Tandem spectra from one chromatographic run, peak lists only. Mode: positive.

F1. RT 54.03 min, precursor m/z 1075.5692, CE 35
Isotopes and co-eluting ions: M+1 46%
<peaks>
| 780.397 | 603 |
| 823.629 | 600 |
| 877.750 | 922 |
| 895.019 | 999 |
| 929.323 | 746 |
| 1014.513 | 682 |
| 1029.649 | 477 |
| 1032.686 | 731 |
| 1058.532 | 706 |
| 1059.571 | 660 |
</peaks>

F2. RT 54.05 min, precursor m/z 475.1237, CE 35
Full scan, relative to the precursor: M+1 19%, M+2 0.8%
<peaks>
| 205.014 | 60 |
| 271.078 | 999 |
| 326.205 | 28 |
| 457.373 | 22 |
</peaks>

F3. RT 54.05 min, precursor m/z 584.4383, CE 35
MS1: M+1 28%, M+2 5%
<peaks>
| 198.949 | 24 |
| 227.015 | 64 |
| 245.232 | 13 |
| 295.215 | 54 |
| 340.098 | 336 |
| 358.265 | 58 |
| 425.276 | 304 |
| 453.194 | 999 |
| 538.329 | 30 |
| 566.342 | 169 |
</peaks>

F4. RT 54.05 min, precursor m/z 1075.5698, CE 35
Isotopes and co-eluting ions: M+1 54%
<peaks>
| 844.887 | 632 |
| 911.778 | 450 |
| 944.944 | 873 |
| 952.358 | 734 |
| 960.685 | 999 |
| 971.132 | 778 |
| 979.729 | 463 |
| 1001.422 | 476 |
| 1032.042 | 522 |
| 1062.988 | 530 |
</peaks>

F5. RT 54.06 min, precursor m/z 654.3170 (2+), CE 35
<peaks>
| 460.105 | 316 |
| 565.408 | 419 |
| 569.461 | 420 |
| 573.393 | 363 |
| 583.447 | 458 |
| 622.429 | 980 |
| 626.400 | 521 |
| 636.416 | 999 |
| 767.583 | 389 |
| 925.380 | 343 |
</peaks>

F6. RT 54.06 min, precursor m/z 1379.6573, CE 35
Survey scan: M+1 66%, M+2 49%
<peaks>
| 763.219 | 582 |
| 867.503 | 321 |
| 873.408 | 345 |
| 880.432 | 581 |
| 1143.378 | 309 |
| 1229.589 | 406 |
| 1267.367 | 438 |
| 1280.405 | 365 |
| 1342.747 | 327 |
| 1362.110 | 999 |
</peaks>

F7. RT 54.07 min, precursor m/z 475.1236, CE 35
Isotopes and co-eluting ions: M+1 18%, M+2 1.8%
<peaks>
| 204.912 | 43 |
| 271.091 | 999 |
| 326.248 | 21 |
| 344.275 | 11 |
| 457.270 | 24 |
</peaks>

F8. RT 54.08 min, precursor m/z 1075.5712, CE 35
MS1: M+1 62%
<peaks>
| 622.431 | 386 |
| 637.359 | 699 |
| 670.763 | 370 |
| 801.590 | 307 |
| 828.270 | 931 |
| 846.706 | 330 |
| 872.414 | 694 |
| 967.960 | 316 |
| 986.906 | 999 |
| 993.771 | 371 |
</peaks>

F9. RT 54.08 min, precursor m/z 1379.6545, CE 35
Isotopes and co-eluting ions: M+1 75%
<peaks>
| 846.068 | 552 |
| 947.849 | 398 |
| 1137.567 | 514 |
| 1210.340 | 382 |
| 1247.723 | 394 |
| 1260.507 | 585 |
| 1290.830 | 416 |
| 1348.116 | 399 |
| 1357.292 | 423 |
| 1361.285 | 999 |
</peaks>

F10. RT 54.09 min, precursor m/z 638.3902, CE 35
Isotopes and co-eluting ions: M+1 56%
<peaks>
| 261.037 | 93 |
| 360.159 | 266 |
| 374.120 | 201 |
| 445.203 | 276 |
| 473.168 | 999 |
| 479.224 | 43 |
| 507.224 | 124 |
| 521.297 | 60 |
| 592.419 | 59 |
| 620.558 | 171 |
</peaks>

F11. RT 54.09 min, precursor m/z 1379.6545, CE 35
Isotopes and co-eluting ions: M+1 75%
<peaks>
| 725.531 | 663 |
| 1018.163 | 698 |
| 1163.214 | 846 |
| 1191.256 | 730 |
| 1204.933 | 733 |
| 1232.385 | 999 |
| 1235.029 | 856 |
| 1288.723 | 731 |
| 1302.611 | 912 |
| 1361.901 | 665 |
</peaks>

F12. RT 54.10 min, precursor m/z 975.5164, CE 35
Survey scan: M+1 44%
<peaks>
| 825.394 | 502 |
| 843.509 | 443 |
| 845.448 | 493 |
| 858.687 | 388 |
| 861.410 | 382 |
| 864.871 | 482 |
| 875.156 | 615 |
| 879.246 | 494 |
| 881.870 | 999 |
| 931.181 | 889 |
</peaks>

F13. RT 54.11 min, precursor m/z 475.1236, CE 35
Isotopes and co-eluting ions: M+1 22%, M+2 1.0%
<peaks>
| 271.128 | 444 |
| 272.119 | 999 |
| 317.078 | 44 |
| 326.163 | 314 |
| 327.256 | 101 |
| 344.275 | 223 |
| 345.197 | 116 |
| 457.263 | 305 |
| 458.325 | 294 |
| 467.885 | 58 |
</peaks>

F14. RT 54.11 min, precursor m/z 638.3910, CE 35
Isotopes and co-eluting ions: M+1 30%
<peaks>
| 233.071 | 66 |
| 261.102 | 145 |
| 360.123 | 194 |
| 374.200 | 276 |
| 426.104 | 75 |
| 445.352 | 262 |
| 473.215 | 999 |
| 507.001 | 98 |
| 521.141 | 93 |
| 620.283 | 220 |
</peaks>

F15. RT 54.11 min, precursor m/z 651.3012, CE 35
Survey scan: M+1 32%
<peaks>
| 436.313 | 79 |
| 462.354 | 35 |
| 480.084 | 47 |
| 494.224 | 76 |
| 575.297 | 27 |
| 583.271 | 23 |
| 601.400 | 50 |
| 615.408 | 16 |
| 619.305 | 999 |
| 633.402 | 31 |
</peaks>

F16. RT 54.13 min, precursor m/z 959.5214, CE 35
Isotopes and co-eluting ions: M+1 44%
<peaks>
| 357.146 | 999 |
| 530.163 | 613 |
| 578.345 | 662 |
| 666.413 | 699 |
| 766.470 | 732 |
| 828.572 | 697 |
| 846.870 | 766 |
| 861.702 | 760 |
| 866.963 | 671 |
| 941.393 | 799 |
</peaks>

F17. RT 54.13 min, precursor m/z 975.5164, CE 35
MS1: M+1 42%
<peaks>
| 721.719 | 375 |
| 762.785 | 618 |
| 858.960 | 424 |
| 861.437 | 723 |
| 910.852 | 999 |
| 933.322 | 570 |
| 946.052 | 530 |
| 952.642 | 356 |
| 958.581 | 447 |
| 960.033 | 748 |
</peaks>

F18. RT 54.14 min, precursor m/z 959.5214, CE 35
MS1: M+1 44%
<peaks>
| 494.985 | 490 |
| 663.391 | 447 |
| 683.346 | 559 |
| 765.559 | 608 |
| 814.598 | 786 |
| 828.682 | 846 |
| 834.492 | 437 |
| 840.840 | 447 |
| 858.009 | 999 |
| 916.628 | 880 |
</peaks>

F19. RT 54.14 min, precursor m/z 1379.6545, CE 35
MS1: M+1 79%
<peaks>
| 942.609 | 434 |
| 1115.029 | 471 |
| 1183.740 | 371 |
| 1297.837 | 737 |
| 1302.492 | 697 |
| 1305.101 | 420 |
| 1306.927 | 524 |
| 1313.842 | 384 |
| 1361.932 | 999 |
| 1362.987 | 375 |
</peaks>

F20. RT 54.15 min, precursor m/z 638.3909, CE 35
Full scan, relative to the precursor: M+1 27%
<peaks>
| 261.068 | 97 |
| 360.330 | 181 |
| 374.251 | 158 |
| 378.096 | 55 |
| 445.303 | 294 |
| 473.205 | 999 |
| 506.751 | 67 |
| 507.423 | 187 |
| 521.174 | 88 |
| 620.379 | 176 |
</peaks>

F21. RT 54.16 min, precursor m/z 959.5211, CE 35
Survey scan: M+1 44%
<peaks>
| 695.375 | 716 |
| 726.173 | 547 |
| 789.591 | 999 |
| 812.444 | 470 |
| 844.622 | 539 |
| 846.702 | 442 |
| 877.528 | 661 |
| 884.668 | 662 |
| 921.004 | 698 |
| 941.855 | 561 |
</peaks>

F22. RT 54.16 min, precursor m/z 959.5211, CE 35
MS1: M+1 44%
<peaks>
| 715.447 | 999 |
| 790.488 | 657 |
| 798.743 | 455 |
| 829.372 | 698 |
| 866.437 | 392 |
| 903.716 | 375 |
| 916.621 | 358 |
| 926.825 | 639 |
| 942.652 | 438 |
| 948.001 | 676 |
</peaks>

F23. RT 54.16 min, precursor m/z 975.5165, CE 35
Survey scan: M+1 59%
<peaks>
| 817.349 | 319 |
| 828.067 | 398 |
| 831.900 | 401 |
| 844.199 | 999 |
| 862.543 | 527 |
| 881.379 | 343 |
| 897.287 | 530 |
| 910.267 | 323 |
| 923.549 | 382 |
| 938.471 | 342 |
</peaks>

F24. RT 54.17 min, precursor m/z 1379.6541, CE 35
<peaks>
| 528.269 | 445 |
| 559.615 | 368 |
| 740.522 | 475 |
| 849.508 | 544 |
| 879.582 | 714 |
| 898.336 | 328 |
| 1167.618 | 389 |
| 1207.248 | 999 |
| 1241.802 | 552 |
| 1263.872 | 519 |
</peaks>

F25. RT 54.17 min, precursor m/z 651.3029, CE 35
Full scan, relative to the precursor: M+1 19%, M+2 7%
<peaks>
| 436.276 | 65 |
| 462.237 | 27 |
| 480.205 | 41 |
| 494.197 | 65 |
| 519.227 | 13 |
| 559.273 | 12 |
| 575.245 | 25 |
| 601.188 | 63 |
| 619.274 | 999 |
| 633.311 | 15 |
</peaks>

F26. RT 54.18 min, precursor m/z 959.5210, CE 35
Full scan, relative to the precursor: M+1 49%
<peaks>
| 503.428 | 684 |
| 640.225 | 722 |
| 697.280 | 774 |
| 729.927 | 711 |
| 789.356 | 708 |
| 793.386 | 796 |
| 827.581 | 776 |
| 828.587 | 988 |
| 881.652 | 633 |
| 924.174 | 999 |
</peaks>

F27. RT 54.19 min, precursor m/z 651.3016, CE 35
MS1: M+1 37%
<peaks>
| 436.254 | 82 |
| 462.122 | 25 |
| 480.135 | 30 |
| 494.296 | 97 |
| 575.408 | 26 |
| 583.375 | 24 |
| 601.229 | 72 |
| 615.373 | 21 |
| 619.301 | 999 |
| 633.470 | 23 |
</peaks>

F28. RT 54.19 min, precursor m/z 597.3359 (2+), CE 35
<peaks>
| 342.244 | 160 |
| 435.216 | 264 |
| 466.264 | 80 |
| 473.165 | 282 |
| 579.375 | 165 |
| 622.352 | 68 |
| 721.405 | 999 |
| 852.265 | 324 |
| 931.517 | 80 |
| 965.384 | 318 |
</peaks>

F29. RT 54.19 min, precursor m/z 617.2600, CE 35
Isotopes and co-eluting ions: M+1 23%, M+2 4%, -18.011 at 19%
<peaks>
| 581.340 | 15 |
| 599.310 | 999 |
</peaks>

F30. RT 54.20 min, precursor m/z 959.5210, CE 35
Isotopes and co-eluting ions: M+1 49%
<peaks>
| 537.124 | 593 |
| 683.109 | 759 |
| 782.136 | 670 |
| 830.722 | 674 |
| 838.862 | 739 |
| 848.856 | 666 |
| 851.379 | 680 |
| 873.906 | 746 |
| 916.504 | 670 |
| 919.372 | 999 |
</peaks>

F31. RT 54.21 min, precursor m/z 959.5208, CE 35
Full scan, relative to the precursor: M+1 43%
<peaks>
| 766.962 | 255 |
| 782.473 | 593 |
| 829.496 | 305 |
| 830.688 | 331 |
| 839.355 | 750 |
| 859.815 | 306 |
| 895.518 | 749 |
| 899.118 | 355 |
| 905.301 | 304 |
| 943.488 | 999 |
</peaks>

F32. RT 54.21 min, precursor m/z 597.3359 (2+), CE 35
<peaks>
| 342.398 | 156 |
| 435.209 | 284 |
| 473.206 | 234 |
| 572.079 | 96 |
| 578.454 | 127 |
| 622.295 | 79 |
| 721.443 | 999 |
| 852.326 | 226 |
| 931.617 | 92 |
| 965.552 | 429 |
</peaks>

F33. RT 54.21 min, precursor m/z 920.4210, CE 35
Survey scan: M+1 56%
<peaks>
| 410.346 | 108 |
| 493.038 | 83 |
| 510.968 | 139 |
| 553.272 | 75 |
| 612.172 | 66 |
| 623.143 | 66 |
| 630.339 | 144 |
| 640.196 | 723 |
| 658.304 | 999 |
| 902.565 | 88 |
</peaks>

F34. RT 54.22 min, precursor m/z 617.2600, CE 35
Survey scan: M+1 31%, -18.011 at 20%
<peaks>
| 581.445 | 13 |
| 599.288 | 999 |
</peaks>

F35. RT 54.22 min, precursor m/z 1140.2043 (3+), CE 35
<peaks>
| 1759.687 | 415 |
| 1868.843 | 520 |
| 1894.852 | 999 |
| 1920.689 | 618 |
| 1932.548 | 776 |
| 1968.295 | 486 |
| 1981.212 | 637 |
| 1983.594 | 411 |
| 1986.085 | 372 |
| 1996.477 | 344 |
</peaks>

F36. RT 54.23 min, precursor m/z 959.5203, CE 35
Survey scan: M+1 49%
<peaks>
| 381.472 | 392 |
| 716.645 | 476 |
| 782.765 | 490 |
| 812.123 | 483 |
| 830.386 | 758 |
| 838.839 | 513 |
| 844.314 | 507 |
| 895.953 | 999 |
| 919.485 | 404 |
| 943.347 | 655 |
</peaks>

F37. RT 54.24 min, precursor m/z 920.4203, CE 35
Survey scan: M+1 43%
<peaks>
| 364.112 | 67 |
| 410.284 | 100 |
| 493.142 | 98 |
| 511.080 | 126 |
| 612.310 | 69 |
| 622.823 | 58 |
| 630.347 | 161 |
| 640.261 | 615 |
| 658.236 | 999 |
| 755.421 | 84 |
</peaks>

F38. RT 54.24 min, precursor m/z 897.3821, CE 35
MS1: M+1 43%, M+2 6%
<peaks>
| 588.191 | 407 |
| 645.167 | 211 |
| 669.363 | 103 |
| 716.140 | 999 |
| 724.384 | 211 |
| 731.316 | 255 |
| 732.413 | 199 |
| 765.941 | 114 |
| 781.326 | 500 |
| 879.503 | 249 |
</peaks>

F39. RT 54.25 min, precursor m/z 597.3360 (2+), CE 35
<peaks>
| 342.143 | 145 |
| 435.145 | 203 |
| 473.348 | 252 |
| 572.208 | 244 |
| 579.423 | 181 |
| 622.311 | 197 |
| 721.388 | 999 |
| 735.290 | 177 |
| 852.363 | 600 |
| 965.501 | 429 |
</peaks>

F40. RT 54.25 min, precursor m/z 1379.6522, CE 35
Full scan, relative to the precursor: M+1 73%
<peaks>
| 753.465 | 413 |
| 844.827 | 485 |
| 1004.438 | 697 |
| 1171.477 | 999 |
| 1214.567 | 504 |
| 1264.017 | 419 |
| 1268.312 | 592 |
| 1308.255 | 583 |
| 1319.770 | 439 |
| 1342.233 | 724 |
</peaks>

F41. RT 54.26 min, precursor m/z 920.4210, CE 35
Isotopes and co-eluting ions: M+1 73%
<peaks>
| 410.285 | 62 |
| 493.098 | 97 |
| 511.198 | 179 |
| 612.221 | 97 |
| 613.412 | 67 |
| 623.181 | 65 |
| 630.427 | 120 |
| 640.237 | 640 |
| 658.273 | 999 |
| 902.516 | 63 |
</peaks>

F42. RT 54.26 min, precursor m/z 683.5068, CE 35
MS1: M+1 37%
<peaks>
| 326.229 | 29 |
| 411.179 | 23 |
| 439.265 | 291 |
| 453.265 | 46 |
| 471.336 | 25 |
| 524.434 | 91 |
| 552.266 | 999 |
| 566.347 | 23 |
| 639.068 | 18 |
| 665.409 | 123 |
</peaks>

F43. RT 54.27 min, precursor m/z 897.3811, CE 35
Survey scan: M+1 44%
<peaks>
| 731.403 | 223 |
| 732.387 | 279 |
| 748.299 | 201 |
| 749.943 | 211 |
| 765.380 | 455 |
| 781.452 | 999 |
| 782.471 | 363 |
| 784.180 | 219 |
| 878.579 | 459 |
| 879.412 | 343 |
</peaks>

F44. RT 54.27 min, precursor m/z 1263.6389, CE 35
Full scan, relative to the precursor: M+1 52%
<peaks>
| 569.777 | 672 |
| 790.583 | 672 |
| 934.245 | 687 |
| 959.595 | 689 |
| 1061.212 | 660 |
| 1078.158 | 896 |
| 1137.384 | 999 |
| 1197.082 | 646 |
| 1225.811 | 637 |
| 1241.586 | 901 |
</peaks>

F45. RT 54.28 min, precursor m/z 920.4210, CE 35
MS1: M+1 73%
<peaks>
| 493.229 | 172 |
| 494.207 | 151 |
| 511.167 | 207 |
| 512.145 | 135 |
| 630.792 | 129 |
| 631.457 | 146 |
| 640.267 | 418 |
| 641.268 | 582 |
| 658.395 | 811 |
| 659.328 | 999 |
</peaks>

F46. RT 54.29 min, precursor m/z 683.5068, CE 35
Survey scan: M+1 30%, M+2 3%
<peaks>
| 326.250 | 38 |
| 340.263 | 15 |
| 411.276 | 24 |
| 439.268 | 342 |
| 453.286 | 67 |
| 471.250 | 15 |
| 524.370 | 74 |
| 552.264 | 999 |
| 566.409 | 41 |
| 665.404 | 115 |
</peaks>

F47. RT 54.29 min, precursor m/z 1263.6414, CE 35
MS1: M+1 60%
<peaks>
| 792.329 | 868 |
| 924.629 | 518 |
| 1051.995 | 544 |
| 1057.347 | 476 |
| 1068.949 | 511 |
| 1132.423 | 467 |
| 1150.249 | 673 |
| 1197.354 | 849 |
| 1206.829 | 679 |
| 1244.964 | 999 |
</peaks>

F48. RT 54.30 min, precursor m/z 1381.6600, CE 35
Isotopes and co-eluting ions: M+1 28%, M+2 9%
<peaks>
| 629.192 | 266 |
| 673.247 | 215 |
| 986.593 | 371 |
| 998.680 | 311 |
| 1057.177 | 235 |
| 1291.437 | 252 |
| 1315.344 | 522 |
| 1343.049 | 285 |
| 1362.951 | 999 |
| 1363.583 | 417 |
</peaks>

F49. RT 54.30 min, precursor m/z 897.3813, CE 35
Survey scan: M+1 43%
<peaks>
| 602.377 | 234 |
| 731.453 | 429 |
| 765.404 | 586 |
| 781.482 | 999 |
| 840.568 | 238 |
| 853.507 | 235 |
| 854.204 | 321 |
| 864.074 | 219 |
| 870.744 | 245 |
| 879.374 | 479 |
</peaks>

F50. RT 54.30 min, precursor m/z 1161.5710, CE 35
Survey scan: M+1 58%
<peaks>
| 942.869 | 602 |
| 1005.830 | 999 |
| 1014.365 | 546 |
| 1029.467 | 546 |
| 1030.278 | 543 |
| 1042.335 | 655 |
| 1072.197 | 555 |
| 1095.427 | 545 |
| 1146.445 | 861 |
| 1149.521 | 910 |
</peaks>

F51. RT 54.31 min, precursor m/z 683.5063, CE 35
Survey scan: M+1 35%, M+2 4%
<peaks>
| 326.188 | 39 |
| 340.273 | 16 |
| 411.289 | 39 |
| 439.279 | 367 |
| 453.309 | 53 |
| 507.252 | 16 |
| 524.395 | 67 |
| 552.320 | 999 |
| 566.292 | 35 |
| 665.449 | 125 |
</peaks>

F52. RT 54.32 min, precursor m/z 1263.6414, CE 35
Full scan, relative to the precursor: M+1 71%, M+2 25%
<peaks>
| 497.167 | 573 |
| 509.349 | 549 |
| 849.564 | 999 |
| 897.689 | 592 |
| 909.364 | 747 |
| 913.451 | 759 |
| 978.071 | 712 |
| 1132.754 | 665 |
| 1160.051 | 556 |
| 1200.401 | 702 |
</peaks>

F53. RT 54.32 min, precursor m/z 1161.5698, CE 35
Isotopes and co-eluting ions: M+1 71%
<peaks>
| 529.522 | 595 |
| 774.659 | 500 |
| 890.176 | 749 |
| 916.660 | 472 |
| 933.446 | 393 |
| 1047.258 | 506 |
| 1061.534 | 749 |
| 1069.533 | 970 |
| 1094.383 | 541 |
| 1123.192 | 999 |
</peaks>

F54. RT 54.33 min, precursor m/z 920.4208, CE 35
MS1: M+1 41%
<peaks>
| 493.141 | 146 |
| 554.153 | 172 |
| 612.554 | 153 |
| 630.196 | 177 |
| 631.369 | 132 |
| 640.258 | 444 |
| 641.241 | 800 |
| 658.292 | 678 |
| 659.278 | 999 |
| 903.289 | 150 |
</peaks>

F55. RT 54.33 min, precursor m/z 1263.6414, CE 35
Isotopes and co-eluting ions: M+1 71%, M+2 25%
<peaks>
| 740.476 | 400 |
| 743.616 | 469 |
| 750.708 | 513 |
| 935.798 | 999 |
| 1001.771 | 466 |
| 1125.785 | 555 |
| 1138.143 | 438 |
| 1150.683 | 719 |
| 1222.849 | 420 |
| 1242.974 | 436 |
</peaks>

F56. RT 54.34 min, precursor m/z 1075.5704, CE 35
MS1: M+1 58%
<peaks>
| 579.426 | 558 |
| 880.573 | 521 |
| 932.235 | 712 |
| 943.163 | 598 |
| 983.178 | 526 |
| 990.463 | 755 |
| 1016.199 | 499 |
| 1017.338 | 767 |
| 1031.994 | 999 |
| 1058.910 | 692 |
</peaks>

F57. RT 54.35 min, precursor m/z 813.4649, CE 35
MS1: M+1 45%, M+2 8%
<peaks>
| 427.376 | 517 |
| 439.395 | 670 |
| 457.264 | 802 |
| 568.001 | 602 |
| 597.119 | 685 |
| 609.724 | 487 |
| 615.367 | 999 |
| 681.436 | 650 |
| 682.422 | 575 |
| 731.790 | 420 |
</peaks>

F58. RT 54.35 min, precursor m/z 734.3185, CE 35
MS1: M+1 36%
<peaks>
| 474.978 | 152 |
| 489.123 | 209 |
| 490.217 | 90 |
| 574.408 | 63 |
| 588.169 | 999 |
| 602.273 | 728 |
| 603.385 | 171 |
| 645.044 | 110 |
| 715.360 | 145 |
| 716.298 | 250 |
</peaks>

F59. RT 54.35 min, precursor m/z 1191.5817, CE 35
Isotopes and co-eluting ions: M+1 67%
<peaks>
| 832.306 | 669 |
| 856.870 | 614 |
| 859.744 | 694 |
| 883.140 | 598 |
| 884.870 | 367 |
| 1076.987 | 445 |
| 1085.345 | 473 |
| 1091.875 | 737 |
| 1141.765 | 458 |
| 1174.636 | 999 |
</peaks>

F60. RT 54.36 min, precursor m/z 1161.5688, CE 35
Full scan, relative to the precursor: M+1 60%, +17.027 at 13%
<peaks>
| 441.432 | 687 |
| 489.322 | 578 |
| 785.665 | 567 |
| 788.615 | 999 |
| 898.524 | 624 |
| 948.358 | 530 |
| 994.252 | 924 |
| 995.989 | 876 |
| 1046.532 | 705 |
| 1101.700 | 532 |
</peaks>

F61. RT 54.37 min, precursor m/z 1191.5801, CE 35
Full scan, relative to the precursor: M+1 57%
<peaks>
| 400.362 | 439 |
| 835.400 | 373 |
| 895.735 | 424 |
| 896.390 | 378 |
| 1017.576 | 379 |
| 1057.490 | 395 |
| 1059.646 | 658 |
| 1092.012 | 626 |
| 1143.800 | 859 |
| 1173.448 | 999 |
</peaks>

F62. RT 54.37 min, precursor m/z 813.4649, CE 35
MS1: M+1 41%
<peaks>
| 421.168 | 186 |
| 439.233 | 796 |
| 457.414 | 584 |
| 597.207 | 331 |
| 615.257 | 999 |
| 633.103 | 191 |
| 681.600 | 194 |
| 682.524 | 276 |
| 794.093 | 216 |
| 795.583 | 142 |
</peaks>

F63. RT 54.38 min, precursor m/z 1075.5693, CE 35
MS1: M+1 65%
<peaks>
| 735.142 | 273 |
| 913.412 | 385 |
| 944.665 | 542 |
| 962.892 | 331 |
| 975.110 | 274 |
| 1024.668 | 999 |
| 1030.768 | 722 |
| 1035.127 | 613 |
| 1047.356 | 521 |
| 1048.227 | 719 |
</peaks>

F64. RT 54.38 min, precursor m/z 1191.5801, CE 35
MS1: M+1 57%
<peaks>
| 681.552 | 458 |
| 1010.024 | 225 |
| 1061.675 | 459 |
| 1077.965 | 332 |
| 1092.449 | 318 |
| 1093.256 | 231 |
| 1117.081 | 258 |
| 1159.758 | 435 |
| 1162.663 | 949 |
| 1174.614 | 999 |
</peaks>

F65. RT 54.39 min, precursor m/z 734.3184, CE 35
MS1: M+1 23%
<peaks>
| 475.051 | 71 |
| 489.248 | 200 |
| 503.391 | 39 |
| 574.388 | 63 |
| 588.144 | 999 |
| 602.292 | 589 |
| 603.369 | 176 |
| 645.150 | 100 |
| 715.280 | 100 |
| 716.354 | 226 |
</peaks>

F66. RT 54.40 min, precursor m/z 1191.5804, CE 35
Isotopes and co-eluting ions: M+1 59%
<peaks>
| 514.036 | 539 |
| 589.801 | 667 |
| 703.715 | 562 |
| 856.334 | 767 |
| 947.631 | 745 |
| 1020.910 | 645 |
| 1025.676 | 719 |
| 1056.590 | 745 |
| 1075.820 | 540 |
| 1083.987 | 999 |
</peaks>

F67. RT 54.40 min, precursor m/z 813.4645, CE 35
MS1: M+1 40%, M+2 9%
<peaks>
| 569.245 | 451 |
| 609.107 | 517 |
| 609.789 | 539 |
| 666.575 | 499 |
| 681.270 | 837 |
| 682.424 | 961 |
| 751.618 | 570 |
| 794.967 | 851 |
| 795.684 | 999 |
| 798.320 | 689 |
</peaks>

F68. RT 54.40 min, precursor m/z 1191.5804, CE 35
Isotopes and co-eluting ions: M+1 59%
<peaks>
| 615.476 | 415 |
| 831.358 | 613 |
| 930.408 | 508 |
| 1066.037 | 586 |
| 1119.424 | 539 |
| 1134.884 | 531 |
| 1147.946 | 999 |
| 1169.686 | 715 |
| 1173.860 | 607 |
| 1177.175 | 772 |
</peaks>

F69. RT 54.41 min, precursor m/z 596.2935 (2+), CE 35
<peaks>
| 430.208 | 388 |
| 431.125 | 238 |
| 465.325 | 256 |
| 552.365 | 248 |
| 560.233 | 226 |
| 577.356 | 641 |
| 578.333 | 999 |
| 581.458 | 630 |
| 586.720 | 266 |
| 786.516 | 323 |
</peaks>

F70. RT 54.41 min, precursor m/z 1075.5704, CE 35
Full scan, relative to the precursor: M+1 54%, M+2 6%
<peaks>
| 616.014 | 263 |
| 680.630 | 225 |
| 849.880 | 226 |
| 877.261 | 999 |
| 942.180 | 435 |
| 962.862 | 496 |
| 978.113 | 255 |
| 1013.903 | 344 |
| 1048.441 | 594 |
| 1057.716 | 825 |
</peaks>

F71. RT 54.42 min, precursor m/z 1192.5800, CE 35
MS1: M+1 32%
<peaks>
| 379.046 | 518 |
| 776.391 | 537 |
| 786.480 | 999 |
| 895.653 | 535 |
| 909.340 | 519 |
| 1027.817 | 747 |
| 1072.741 | 844 |
| 1099.867 | 703 |
| 1119.711 | 981 |
| 1125.826 | 840 |
</peaks>

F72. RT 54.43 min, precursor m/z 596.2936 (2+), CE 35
<peaks>
| 297.397 | 572 |
| 317.110 | 549 |
| 465.503 | 747 |
| 560.184 | 697 |
| 566.221 | 947 |
| 577.628 | 999 |
| 578.455 | 902 |
| 581.670 | 628 |
| 825.790 | 652 |
| 1015.677 | 506 |
</peaks>

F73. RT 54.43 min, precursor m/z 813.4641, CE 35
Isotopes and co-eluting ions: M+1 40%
<peaks>
| 439.983 | 482 |
| 456.884 | 691 |
| 552.457 | 567 |
| 598.295 | 764 |
| 609.381 | 516 |
| 682.421 | 909 |
| 683.477 | 624 |
| 781.621 | 664 |
| 795.597 | 999 |
| 796.498 | 695 |
</peaks>

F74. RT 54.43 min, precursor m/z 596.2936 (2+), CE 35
<peaks>
| 421.212 | 459 |
| 481.136 | 419 |
| 537.378 | 385 |
| 560.334 | 538 |
| 578.245 | 999 |
| 579.369 | 561 |
| 668.219 | 501 |
| 812.699 | 795 |
| 813.409 | 909 |
| 1010.542 | 466 |
</peaks>

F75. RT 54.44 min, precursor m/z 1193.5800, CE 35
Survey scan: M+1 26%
<peaks>
| 769.265 | 253 |
| 796.203 | 255 |
| 808.904 | 308 |
| 866.580 | 406 |
| 965.681 | 999 |
| 992.797 | 255 |
| 1054.765 | 356 |
| 1154.298 | 245 |
| 1160.257 | 374 |
| 1166.680 | 275 |
</peaks>

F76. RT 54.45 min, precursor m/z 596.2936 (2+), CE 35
<peaks>
| 430.273 | 499 |
| 449.471 | 445 |
| 464.251 | 367 |
| 559.630 | 999 |
| 560.438 | 471 |
| 577.270 | 530 |
| 578.407 | 600 |
| 688.079 | 653 |
| 745.676 | 361 |
| 852.763 | 428 |
</peaks>

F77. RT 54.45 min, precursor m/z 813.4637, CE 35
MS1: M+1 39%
<peaks>
| 439.399 | 580 |
| 440.312 | 299 |
| 457.327 | 655 |
| 458.326 | 412 |
| 569.167 | 183 |
| 597.347 | 177 |
| 598.414 | 214 |
| 615.333 | 999 |
| 616.414 | 523 |
| 682.325 | 377 |
</peaks>

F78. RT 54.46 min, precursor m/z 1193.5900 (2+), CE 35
<peaks>
| 965.505 | 262 |
| 1929.872 | 436 |
| 1949.796 | 835 |
| 1951.099 | 859 |
| 1967.742 | 484 |
| 1972.773 | 275 |
| 1981.644 | 999 |
| 1993.877 | 319 |
| 1996.075 | 586 |
| 1997.265 | 466 |
</peaks>

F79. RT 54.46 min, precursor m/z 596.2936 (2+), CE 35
<peaks>
| 368.114 | 186 |
| 431.283 | 226 |
| 465.220 | 346 |
| 530.852 | 194 |
| 560.587 | 218 |
| 578.342 | 999 |
| 587.334 | 320 |
| 634.216 | 229 |
| 653.416 | 330 |
| 717.308 | 270 |
</peaks>

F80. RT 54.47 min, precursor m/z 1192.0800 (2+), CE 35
<peaks>
| 1908.573 | 217 |
| 1909.599 | 365 |
| 1915.112 | 179 |
| 1918.901 | 198 |
| 1944.291 | 156 |
| 1949.673 | 503 |
| 1957.118 | 305 |
| 1974.411 | 216 |
| 1988.599 | 999 |
| 1989.535 | 190 |
</peaks>

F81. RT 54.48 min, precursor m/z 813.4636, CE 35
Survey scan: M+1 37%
<peaks>
| 439.255 | 380 |
| 440.421 | 381 |
| 457.433 | 999 |
| 458.422 | 617 |
| 580.553 | 402 |
| 609.490 | 423 |
| 615.588 | 716 |
| 616.492 | 835 |
| 682.304 | 967 |
| 683.305 | 461 |
</peaks>

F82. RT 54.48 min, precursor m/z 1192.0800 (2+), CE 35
<peaks>
| 1900.013 | 237 |
| 1902.175 | 226 |
| 1948.291 | 377 |
| 1951.445 | 185 |
| 1954.257 | 284 |
| 1955.578 | 200 |
| 1963.768 | 685 |
| 1972.126 | 563 |
| 1989.573 | 449 |
| 1996.416 | 999 |
</peaks>

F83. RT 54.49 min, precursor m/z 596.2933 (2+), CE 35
<peaks>
| 421.530 | 456 |
| 431.340 | 901 |
| 551.189 | 495 |
| 560.521 | 524 |
| 577.990 | 999 |
| 578.628 | 457 |
| 647.380 | 455 |
| 709.209 | 448 |
| 812.979 | 848 |
| 813.673 | 558 |
</peaks>

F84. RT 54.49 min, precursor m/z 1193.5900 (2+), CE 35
<peaks>
| 1926.336 | 232 |
| 1963.726 | 800 |
| 1968.210 | 223 |
| 1974.255 | 316 |
| 1975.745 | 611 |
| 1979.443 | 904 |
| 1984.124 | 228 |
| 1985.451 | 232 |
| 1991.701 | 999 |
| 1992.989 | 400 |
</peaks>

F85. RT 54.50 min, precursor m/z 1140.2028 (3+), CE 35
<peaks>
| 926.579 | 279 |
| 1091.485 | 257 |
| 1766.146 | 357 |
| 1865.526 | 237 |
| 1876.583 | 999 |
| 1918.106 | 414 |
| 1959.412 | 356 |
| 1966.167 | 689 |
| 1987.723 | 236 |
| 1994.665 | 599 |
</peaks>

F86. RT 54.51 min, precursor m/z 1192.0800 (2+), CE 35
<peaks>
| 1862.393 | 999 |
| 1917.816 | 404 |
| 1924.629 | 647 |
| 1950.642 | 229 |
| 1965.227 | 335 |
| 1968.538 | 319 |
| 1972.529 | 501 |
| 1976.556 | 693 |
| 1979.923 | 430 |
| 1981.005 | 432 |
</peaks>

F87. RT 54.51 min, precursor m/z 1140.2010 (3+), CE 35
<peaks>
| 926.551 | 300 |
| 1454.592 | 313 |
| 1935.607 | 377 |
| 1947.748 | 740 |
| 1965.773 | 397 |
| 1967.814 | 526 |
| 1970.069 | 243 |
| 1971.737 | 365 |
| 1990.134 | 999 |
| 1991.958 | 548 |
</peaks>

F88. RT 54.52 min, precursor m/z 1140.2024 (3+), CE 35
<peaks>
| 1915.790 | 161 |
| 1927.258 | 445 |
| 1954.651 | 225 |
| 1956.321 | 179 |
| 1957.408 | 168 |
| 1962.863 | 264 |
| 1975.973 | 171 |
| 1986.069 | 999 |
| 1992.739 | 269 |
| 1996.620 | 141 |
</peaks>

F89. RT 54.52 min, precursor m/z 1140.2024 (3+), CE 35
<peaks>
| 926.618 | 572 |
| 1109.382 | 349 |
| 1454.638 | 420 |
| 1914.766 | 663 |
| 1927.084 | 356 |
| 1949.543 | 999 |
| 1968.570 | 383 |
| 1976.885 | 454 |
| 1985.076 | 362 |
| 1997.026 | 491 |
</peaks>

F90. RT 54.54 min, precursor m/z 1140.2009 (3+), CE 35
<peaks>
| 1933.998 | 223 |
| 1937.755 | 266 |
| 1945.448 | 297 |
| 1947.997 | 384 |
| 1955.751 | 198 |
| 1986.560 | 340 |
| 1987.381 | 234 |
| 1991.519 | 211 |
| 1993.909 | 198 |
| 1994.565 | 999 |
</peaks>

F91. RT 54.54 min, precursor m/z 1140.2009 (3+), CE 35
<peaks>
| 926.652 | 436 |
| 1085.687 | 329 |
| 1454.594 | 353 |
| 1758.521 | 697 |
| 1925.074 | 380 |
| 1968.446 | 262 |
| 1980.371 | 409 |
| 1985.337 | 266 |
| 1990.419 | 922 |
| 1999.017 | 999 |
</peaks>

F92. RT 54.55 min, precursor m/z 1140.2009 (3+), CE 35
<peaks>
| 1917.088 | 430 |
| 1941.922 | 378 |
| 1953.354 | 376 |
| 1960.634 | 449 |
| 1985.690 | 999 |
| 1990.045 | 579 |
| 1992.053 | 570 |
| 1993.410 | 333 |
| 1995.860 | 299 |
| 1999.404 | 246 |
</peaks>

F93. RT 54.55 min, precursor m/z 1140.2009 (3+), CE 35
<peaks>
| 897.430 | 386 |
| 926.760 | 573 |
| 1085.928 | 401 |
| 1262.350 | 443 |
| 1903.331 | 520 |
| 1964.588 | 467 |
| 1969.635 | 535 |
| 1980.501 | 639 |
| 1986.335 | 999 |
| 1989.988 | 528 |
</peaks>

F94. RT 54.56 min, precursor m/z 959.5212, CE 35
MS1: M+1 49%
<peaks>
| 421.312 | 574 |
| 561.212 | 641 |
| 635.612 | 868 |
| 698.956 | 728 |
| 778.252 | 850 |
| 845.676 | 952 |
| 855.174 | 706 |
| 890.053 | 999 |
| 924.238 | 710 |
| 946.444 | 585 |
</peaks>

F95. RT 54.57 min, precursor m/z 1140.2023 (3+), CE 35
<peaks>
| 1901.872 | 260 |
| 1923.434 | 280 |
| 1953.804 | 208 |
| 1955.425 | 304 |
| 1965.073 | 999 |
| 1967.135 | 153 |
| 1968.604 | 426 |
| 1985.173 | 139 |
| 1987.974 | 220 |
| 1992.790 | 195 |
</peaks>

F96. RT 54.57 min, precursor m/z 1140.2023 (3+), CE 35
<peaks>
| 926.681 | 416 |
| 981.443 | 256 |
| 990.913 | 251 |
| 1085.918 | 362 |
| 1454.621 | 354 |
| 1924.666 | 263 |
| 1928.787 | 999 |
| 1975.474 | 303 |
| 1978.323 | 289 |
| 1997.613 | 470 |
</peaks>

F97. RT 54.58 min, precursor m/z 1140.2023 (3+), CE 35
<peaks>
| 1916.103 | 476 |
| 1929.388 | 999 |
| 1931.080 | 303 |
| 1939.006 | 214 |
| 1939.827 | 184 |
| 1943.316 | 230 |
| 1956.579 | 485 |
| 1966.916 | 179 |
| 1973.769 | 205 |
| 1981.662 | 797 |
</peaks>

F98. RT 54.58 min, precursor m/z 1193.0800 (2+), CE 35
<peaks>
| 1843.117 | 197 |
| 1861.969 | 170 |
| 1949.963 | 161 |
| 1953.427 | 259 |
| 1954.092 | 225 |
| 1972.829 | 604 |
| 1974.403 | 567 |
| 1976.165 | 123 |
| 1984.338 | 999 |
| 1990.463 | 361 |
</peaks>

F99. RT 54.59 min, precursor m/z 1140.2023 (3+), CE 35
<peaks>
| 897.270 | 437 |
| 927.128 | 657 |
| 1262.528 | 504 |
| 1454.650 | 486 |
| 1567.653 | 439 |
| 1972.772 | 461 |
| 1983.126 | 950 |
| 1985.293 | 797 |
| 1992.152 | 519 |
| 1999.211 | 999 |
</peaks>

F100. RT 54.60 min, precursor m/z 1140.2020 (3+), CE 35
<peaks>
| 1896.046 | 789 |
| 1960.348 | 449 |
| 1968.649 | 505 |
| 1975.974 | 963 |
| 1981.089 | 999 |
| 1982.717 | 377 |
| 1984.969 | 340 |
| 1986.519 | 398 |
| 1995.340 | 395 |
| 1999.434 | 441 |
</peaks>

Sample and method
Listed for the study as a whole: food metagenome, blank sample
Acquired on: LTQ-FT (Thermo Fisher Scientific)
Sample: food: Natto; organism: food metagenome
Data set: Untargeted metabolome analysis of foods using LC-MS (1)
